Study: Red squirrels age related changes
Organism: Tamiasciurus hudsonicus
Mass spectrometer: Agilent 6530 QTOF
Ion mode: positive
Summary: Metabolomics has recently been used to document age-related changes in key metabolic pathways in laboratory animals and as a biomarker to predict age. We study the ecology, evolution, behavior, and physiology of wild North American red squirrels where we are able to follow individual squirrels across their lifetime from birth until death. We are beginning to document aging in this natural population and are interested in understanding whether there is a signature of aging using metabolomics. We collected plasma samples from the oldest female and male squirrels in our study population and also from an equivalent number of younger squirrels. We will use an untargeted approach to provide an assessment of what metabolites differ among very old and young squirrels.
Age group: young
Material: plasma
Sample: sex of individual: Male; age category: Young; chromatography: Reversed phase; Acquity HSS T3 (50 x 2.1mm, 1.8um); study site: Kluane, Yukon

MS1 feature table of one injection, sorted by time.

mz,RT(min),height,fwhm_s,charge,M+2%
174.938,0.56,6.9e3,3,-,-
697.847,0.56,3.3e3,2,-,-
556.859,0.57,1.6e4,2,-,-
478.844,0.57,9.5e3,2,-,-
284.908,0.57,6.7e3,2,-,-
480.842,0.57,6.0e3,2,-,-
410.856,0.58,1.2e4,2,-,-
402.824,0.58,1.1e4,3,-,-
400.827,0.58,1.0e4,3,-,-
191.076,0.58,9.3e3,4,-,-
468.813,0.58,7.2e3,2,-,-
274.881,0.58,7.0e3,2,-,-
344.866,0.58,6.7e3,2,-,-
148.935,0.58,6.3e3,3,-,-
470.811,0.58,6.0e3,2,-,-
528.770,0.58,5.9e3,2,-,-
538.799,0.58,5.9e3,2,-,-
596.760,0.58,5.3e3,2,-,-
404.822,0.58,3.1e3,2,-,-
598.755,0.58,2.8e3,2,-,-
530.766,0.58,2.6e3,2,-,-
334.837,0.59,5.1e3,3,-,-
460.783,0.59,5.1e3,3,-,-
200.041,0.59,4.6e3,2,-,-
276.878,0.59,4.5e3,3,-,-
458.785,0.59,4.3e3,3,-,-
183.110,0.59,3.3e3,2,-,-
189.159,0.59,3.3e3,3,-,-
520.738,0.59,3.0e3,2,-,-
646.684,0.59,2.9e3,2,-,-
224.866,0.59,2.5e3,3,-,-
266.850,0.60,8.9e3,3,-,-
392.796,0.60,8.7e3,2,-,-
197.101,0.60,8.1e3,2,-,-
390.799,0.60,6.9e3,2,-,-
450.754,0.60,5.8e3,2,-,-
394.793,0.60,5.0e3,2,-,-
332.841,0.60,4.8e3,3,-,-
576.700,0.60,4.5e3,2,-,-
508.714,0.60,4.5e3,2,-,-
